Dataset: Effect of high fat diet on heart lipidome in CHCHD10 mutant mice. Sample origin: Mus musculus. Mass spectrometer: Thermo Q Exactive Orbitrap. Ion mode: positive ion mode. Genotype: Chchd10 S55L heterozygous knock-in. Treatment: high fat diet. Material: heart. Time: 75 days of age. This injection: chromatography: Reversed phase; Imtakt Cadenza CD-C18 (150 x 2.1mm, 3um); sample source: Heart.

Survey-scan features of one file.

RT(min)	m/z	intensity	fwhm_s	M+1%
1.85	348.0695	2.4e7	5	11
1.85	697.0984	5.2e6	5	-
1.87	258.1095	2.8e7	6	9
1.87	349.0536	7.2e6	8	11
1.87	357.2487	6.4e6	7	16
1.87	308.0903	5.0e6	15	11
1.90	296.0652	2.9e7	6	9
1.92	280.0913	9.1e6	7	9
2.00	263.1455	1.8e7	8	10
2.00	307.0431	1.4e7	12	11
2.04	268.1033	1.2e7	9	11
2.78	360.2737	5.3e6	10	22
3.20	386.2891	6.0e6	11	23
3.28	477.3786	1.1e8	10	31
3.30	376.2583	1.4e8	10	22
3.30	393.2847	7.3e7	10	22
3.30	463.3629	2.9e7	10	30
3.30	436.3157	1.7e7	10	28
3.30	421.3160	6.5e6	10	25
3.66	388.3046	5.4e6	12	24
3.99	430.2731	1.8e7	10	32
4.09	414.3204	5.1e6	14	24
4.69	372.3098	5.4e6	9	23
4.77	288.2527	5.5e6	7	18
4.95	416.3360	8.1e6	13	26
5.01	568.3387	2.8e7	9	34
5.20	448.3408	6.1e6	8	27
5.24	544.3383	3.8e7	7	31
5.24	526.2915	1.2e7	7	29
5.36	520.3386	7.8e7	8	29
5.36	442.3514	1.7e7	13	28
5.36	542.3203	5.7e6	8	29
5.43	502.2916	6.3e6	7	28
5.55	520.3385	7.3e7	7	30
5.55	542.3202	5.8e6	6	28
5.80	424.3409	6.9e6	7	27
5.86	400.3411	1.6e7	9	25
5.94	496.3386	1.8e7	7	26
6.02	426.3566	1.6e7	8	28
6.08	444.3671	1.6e7	11	25
6.12	522.3541	5.6e7	8	30
6.12	544.3360	5.1e6	7	25
6.18	496.3384	4.4e8	7	27
6.18	518.3202	4.2e7	7	26
6.18	534.2940	1.3e7	7	25
6.18	991.6690	8.2e6	6	49
6.20	452.3719	5.6e6	7	28
6.22	470.3826	1.2e7	10	32
6.29	529.3976	4.8e8	8	29
6.29	551.3793	4.1e7	8	29
6.29	528.3917	3.2e7	8	-
6.29	567.3532	1.3e7	8	32
6.29	1057.7873	1.1e7	6	48
6.29	487.3509	7.3e6	8	24
6.29	1079.7689	5.6e6	7	46
6.31	522.3541	7.2e7	8	27
6.33	544.3354	6.8e6	8	25
6.37	454.2913	8.2e6	8	21
6.51	487.3509	7.1e7	8	25
6.51	509.3328	1.3e7	8	25
6.51	973.6941	5.1e6	7	60
6.55	480.3073	9.8e6	8	26
6.59	480.3434	1.3e7	8	28
6.69	654.3298	5.4e7	8	38
6.69	637.3033	4.4e7	8	37
6.69	682.3611	2.6e7	8	40
6.69	738.4232	8.7e6	7	46
6.69	426.3563	6.6e6	10	28
6.69	659.2848	6.5e6	8	37
6.69	675.2590	5.8e6	8	34
6.69	697.3595	5.5e6	7	41
6.89	438.2969	5.1e6	9	23
6.99	428.3726	1.9e7	9	27
7.07	454.3881	8.3e6	9	29
7.11	298.3461	8.7e6	11	22
7.17	524.3703	1.7e7	9	29
7.17	284.3305	6.0e6	10	23
7.48	524.3700	7.6e8	9	29
7.48	546.3515	6.3e7	9	28
7.48	1047.7317	2.7e7	7	55
7.48	562.3254	1.9e7	9	26
7.48	1069.7135	1.3e7	7	62
7.79	482.3231	3.9e7	9	27
7.79	504.3049	8.8e6	9	25
7.89	696.5241	5.8e6	9	41
8.06	652.4986	6.4e6	9	39
8.22	608.4724	5.3e6	10	36
12.47	338.3408	5.5e7	11	24
12.47	675.6746	2.2e7	9	49
13.68	854.5673	1.5e7	12	56
13.68	780.5516	6.8e6	12	48
13.94	804.5517	6.7e6	26	50
14.18	701.5568	2.2e7	12	44
14.20	754.5357	6.7e6	11	43
14.24	830.5665	5.3e8	12	54
14.24	852.5477	4.6e7	13	54
14.24	868.5220	1.1e7	13	53
14.24	937.5256	5.6e6	13	56
14.40	780.5510	1.0e7	20	48
14.40	876.5563	6.4e6	12	48
14.40	881.5117	5.0e6	12	51
14.42	599.5014	5.6e6	13	47
14.53	907.5275	5.4e6	13	52
14.55	902.5722	7.0e6	13	54
14.55	625.5171	5.6e6	12	48
14.57	804.5510	6.4e6	12	54
14.61	730.5357	1.3e7	14	45
14.85	856.5818	6.8e6	14	50
14.91	806.5668	4.0e8	13	51
14.91	828.5481	3.3e7	12	52
14.91	844.5222	8.0e6	13	50
15.05	832.5817	3.2e7	13	53
15.05	756.5513	2.4e7	25	47
15.07	788.5201	4.2e7	12	53
15.07	780.5515	2.2e7	13	47
15.10	810.5003	9.3e6	13	51
15.14	689.5572	1.5e7	14	45
15.36	782.5671	6.6e8	13	49
15.36	804.5482	4.3e7	14	47
15.36	820.5221	8.9e6	15	53
15.38	847.6008	9.4e6	13	49
15.38	830.5718	8.5e6	15	52
15.40	570.5456	1.7e7	12	42
15.40	852.5560	8.3e6	14	45
15.44	768.5522	5.4e6	12	46
15.49	764.5421	6.4e6	11	43
15.51	575.5019	9.6e6	11	39
15.53	769.4975	5.1e6	12	46
15.55	531.4066	1.1e7	22	34
15.55	719.5679	1.0e7	14	44
15.71	1181.7495	5.2e6	13	66
15.75	755.5547	2.8e7	15	-
15.75	764.5203	2.1e7	12	48
15.75	777.5358	6.9e6	13	59
15.77	858.5984	5.7e6	13	55
15.81	756.5545	2.8e7	15	38
15.85	854.5644	6.2e6	9	49
15.91	744.5517	8.9e6	12	43
15.92	844.5232	1.4e7	23	57
15.96	828.5485	6.3e7	22	54
15.98	807.6496	8.4e6	14	-
16.00	806.5675	2.9e9	14	51
16.04	806.6461	1.9e7	14	-
16.04	806.6309	1.0e7	17	55
16.06	570.5459	3.4e7	12	37
16.06	759.5860	1.8e7	12	48
16.06	742.5599	7.1e6	12	51
16.10	770.5668	7.3e6	16	40
16.16	832.5821	2.7e8	12	55
16.17	740.5206	2.5e7	10	-
16.17	928.5889	9.8e6	12	56
16.17	651.5332	8.3e6	9	44
16.19	854.5639	1.2e7	13	56
16.25	772.5258	1.7e7	12	49
16.35	706.5362	7.2e7	13	46
16.35	725.5547	5.3e7	9	47
16.35	741.5260	1.1e7	20	42
16.43	703.5737	1.0e9	12	43
16.45	858.5979	1.7e7	10	59
16.47	858.5236	1.9e7	12	52
16.50	836.5413	2.9e8	13	52
16.52	738.6452	2.8e8	13	46
16.52	732.5523	9.2e7	23	45
16.52	651.5336	6.6e6	14	44
16.54	737.6393	1.3e7	13	-
16.56	804.5491	2.8e7	9	48
16.60	782.5679	3.1e9	13	50
16.64	782.5089	1.2e7	13	-
16.69	904.5886	3.2e8	11	52
16.69	729.5890	1.8e8	13	47
16.71	627.5334	2.9e8	11	45
16.71	887.5623	1.4e8	11	53
16.73	808.5828	1.2e9	11	51
16.73	909.5439	1.2e7	16	53
16.75	623.5027	7.2e6	10	61
16.75	830.5647	5.0e6	15	50
16.77	764.5210	5.4e8	10	47
16.77	930.6041	9.0e6	10	44
16.81	834.5984	5.4e7	18	50
16.81	786.5023	7.5e6	10	48
16.85	748.5261	8.0e6	10	-
16.87	790.5365	3.7e8	11	51
16.87	812.5166	8.3e6	6	57
16.87	649.5179	5.7e6	9	35
16.94	790.5722	4.7e8	11	52
16.96	758.5684	3.6e9	13	47
16.96	780.5502	2.5e7	16	54
17.02	812.5421	7.7e7	13	52
17.02	603.5339	3.8e7	11	43
17.02	880.5896	3.0e7	10	48
17.02	863.5632	1.6e7	10	53
17.04	577.5183	6.6e7	13	40
17.06	766.5579	3.4e7	13	46
17.06	749.5329	1.5e7	13	41
17.08	784.5835	1.9e9	13	50
17.08	816.5876	4.6e7	11	52
17.08	820.5828	3.7e7	11	46
17.08	838.5569	2.5e7	13	49
17.12	784.5233	9.3e6	11	50
17.23	796.5814	5.7e6	14	45
